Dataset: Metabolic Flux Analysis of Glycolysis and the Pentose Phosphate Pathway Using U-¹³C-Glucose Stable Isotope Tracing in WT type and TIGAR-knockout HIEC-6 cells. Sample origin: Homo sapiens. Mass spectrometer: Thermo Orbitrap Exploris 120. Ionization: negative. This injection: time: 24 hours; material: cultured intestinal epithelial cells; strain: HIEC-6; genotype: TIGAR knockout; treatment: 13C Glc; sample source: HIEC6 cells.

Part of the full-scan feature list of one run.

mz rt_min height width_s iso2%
181.878 6.13 5.3e5 2 -
174.937 6.13 4.9e5 2 -
516.107 6.13 4.2e5 2 -
348.815 6.13 3.3e5 1 -
404.904 6.13 3.3e5 3 -
377.993 6.13 2.7e5 2 -
176.917 6.13 2.1e5 2 -
180.883 6.13 1.6e6 1 8
276.842 6.13 9.2e5 2 -
177.888 6.13 8.2e5 1 -
213.899 6.13 4.3e5 2 -
180.842 6.13 3.9e5 4 -
349.812 6.13 3.8e5 2 -
181.881 6.13 3.4e5 2 -
371.794 6.13 2.8e5 2 -
168.911 6.13 2.8e5 2 -
97.959 6.13 2.8e5 2 -
212.901 6.13 2.6e5 3 -
356.787 6.13 2.4e5 2 -
251.845 6.13 2.4e5 2 -
271.926 6.13 2.4e5 2 -
194.891 6.14 1.0e6 1 -
99.926 6.14 6.0e5 7 -
118.927 6.14 5.7e5 8 -
178.844 6.14 4.0e5 5 -
278.810 6.14 6.0e5 2 -
132.900 6.14 4.7e5 14 -
318.868 6.14 3.4e5 3 -
276.821 6.15 1.7e6 4 8
292.837 6.15 1.7e6 3 -
599.112 6.15 5.5e5 3 -
314.785 6.15 5.4e5 3 -
234.820 6.15 5.1e5 3 -
336.878 6.15 3.5e5 3 -
376.746 6.15 2.6e5 2 -
297.829 6.15 2.6e5 3 -
274.826 6.15 2.1e5 3 -
117.929 6.15 1.6e6 2 -
218.852 6.15 1.5e6 5 -
199.851 6.15 1.4e6 3 -
372.808 6.15 4.9e5 3 8
594.095 6.15 3.5e5 2 -
158.939 6.16 1.1e6 5 -
176.895 6.16 7.2e5 1 -
191.984 6.16 6.3e5 4 -
215.859 6.16 4.2e5 5 -
177.903 6.16 2.4e5 1 -
130.087 6.16 2.2e5 73 -
200.859 6.16 2.1e5 4 -
213.908 6.18 3.0e5 4 -
192.911 6.19 1.2e6 4 -
114.934 6.19 8.1e5 3 -
196.903 6.20 5.0e5 27 -
176.895 6.20 1.0e6 10 -
96.970 6.21 8.3e5 1 -
99.926 6.21 4.1e5 2 -
191.984 6.21 5.8e5 8 -
114.934 6.22 7.0e5 11 -
141.017 6.22 6.7e5 1 -
134.047 6.22 3.6e5 4 -
485.199 6.22 5.9e5 8 -
99.926 6.22 3.8e5 5 -
78.959 6.23 1.5e6 1 -
193.026 6.24 4.0e5 1 -
178.884 6.25 9.6e5 1 -
191.020 6.25 8.7e5 1 -
194.901 6.25 5.3e5 2 -
482.939 6.25 5.0e5 5 -
626.946 6.25 4.5e5 5 -
287.921 6.25 2.2e5 4 -
158.939 6.25 1.4e6 4 -
197.895 6.25 9.8e5 3 -
487.956 6.25 6.1e5 5 -
486.959 6.25 4.8e5 4 -
593.998 6.25 4.5e5 4 -
392.903 6.25 4.5e5 4 -
133.014 6.25 4.3e5 14 -
532.975 6.25 4.3e5 4 -
481.942 6.25 4.0e5 5 -
427.851 6.25 4.0e5 4 -
589.905 6.25 4.0e5 8 -
111.009 6.25 3.5e5 4 -
256.862 6.25 3.4e5 5 -
622.927 6.25 2.7e5 5 -
660.883 6.25 2.6e5 7 -
665.900 6.25 2.5e5 6 -
410.914 6.25 2.5e5 4 -
545.432 6.25 2.3e5 2 -
538.965 6.25 2.2e5 2 -
550.449 6.25 2.1e5 3 -
587.979 6.26 1.7e6 4 13
426.022 6.26 1.2e6 4 -
283.458 6.26 1.1e6 5 -
263.475 6.26 8.1e5 4 -
280.949 6.26 7.6e5 5 -
510.002 6.26 7.4e5 4 -
96.970 6.26 6.8e5 5 -
282.959 6.26 6.4e5 4 -
280.450 6.26 4.9e5 5 -
96.960 6.26 4.5e5 4 -
539.464 6.26 2.5e5 3 -
803.947 6.26 2.4e5 2 33
605.913 6.26 2.1e5 3 30
201.025 6.26 1.2e6 7 16
265.984 6.26 1.0e6 4 -
397.920 6.26 5.8e5 3 -
532.987 6.26 5.8e5 4 -
519.481 6.26 4.7e5 2 -
547.940 6.26 4.0e5 4 -
621.929 6.26 3.9e5 5 -
627.944 6.26 3.4e5 5 -
536.956 6.26 3.3e5 4 -
415.931 6.26 2.9e5 4 -
536.457 6.26 2.9e5 2 -
521.990 6.26 2.6e5 2 -
610.930 6.26 2.3e5 3 -
592.996 6.27 1.9e6 4 -
431.039 6.27 1.3e6 4 -
274.872 6.27 1.1e6 5 -
527.970 6.27 5.2e5 4 -
432.868 6.27 4.4e5 5 -
508.999 6.27 3.1e5 4 -
567.424 6.27 3.0e5 4 -
594.992 6.27 2.6e5 4 -
376.023 6.27 2.4e5 5 -
198.893 6.27 2.3e5 4 -
562.407 6.27 2.1e5 4 -
483.936 6.27 2.0e5 3 -
218.942 6.27 5.3e5 9 -
527.958 6.27 4.5e5 4 -
266.909 6.27 2.0e5 6 -
217.003 6.27 7.6e5 8 -
304.979 6.27 6.0e5 8 -
296.820 6.28 8.6e5 6 7
168.989 6.28 5.7e5 4 -
584.888 6.28 3.3e5 8 -
427.087 6.28 2.9e5 4 -
425.081 6.29 7.8e5 4 10
197.895 6.29 6.7e5 2 -
168.989 6.29 5.0e5 2 -
481.000 6.30 2.4e5 4 -
229.047 6.30 5.3e5 3 16
346.982 6.30 4.0e5 3 18
437.992 6.30 2.8e5 2 -
247.057 6.30 2.7e5 2 -
158.939 6.31 9.3e5 2 -
338.066 6.31 7.5e5 3 -
340.073 6.31 3.3e5 2 -
317.779 6.31 4.5e5 10 -
481.998 6.31 2.0e5 5 -
199.851 6.32 1.2e6 15 -
137.892 6.32 2.6e5 7 -
314.785 6.32 2.1e5 7 -
168.989 6.32 5.2e5 2 -
316.779 6.33 1.2e6 11 -
134.047 6.34 8.2e5 2 -
135.895 6.34 7.4e5 2 -
141.017 6.35 6.1e5 3 -
117.929 6.36 1.3e6 1 -
276.821 6.36 5.9e5 17 -
117.929 6.37 1.6e6 2 -
118.927 6.37 4.2e5 3 -
292.837 6.37 5.6e5 16 -
402.011 6.37 2.0e5 4 -
354.061 6.38 6.2e5 2 7
356.068 6.38 2.7e5 2 -
168.989 6.39 6.1e5 4 -
118.927 6.39 4.1e5 1 -
615.107 6.40 3.7e5 3 -
192.911 6.41 1.1e6 16 -
610.090 6.41 2.2e5 3 -
158.939 6.41 9.9e5 7 -
135.895 6.41 8.0e5 4 -
78.959 6.41 5.6e5 6 -
134.047 6.41 3.8e5 10 -
117.929 6.42 1.6e6 3 -
99.926 6.42 4.1e5 15 -
752.102 6.42 2.6e5 4 -
114.934 6.43 7.6e5 1 -
747.085 6.44 4.5e5 3 -
114.934 6.45 7.7e5 4 -
168.989 6.45 4.9e5 2 -
191.984 6.46 5.7e5 13 -
141.017 6.46 8.7e5 6 -
117.929 6.47 1.7e6 2 -
118.927 6.49 4.4e5 3 -
117.929 6.49 1.7e6 3 -
176.895 6.49 8.8e5 10 -
141.017 6.49 8.0e5 2 -
236.971 6.50 1.1e6 15 -
168.989 6.50 5.1e5 4 -
190.986 6.50 2.1e5 14 -
135.895 6.50 7.9e5 7 -
114.934 6.53 7.2e5 3 -
168.989 6.54 4.6e5 1 -
117.929 6.54 1.6e6 3 -
176.895 6.54 9.0e5 3 -
316.890 6.55 5.5e5 5 9
99.926 6.55 3.6e5 4 -
175.025 6.55 2.4e5 3 -
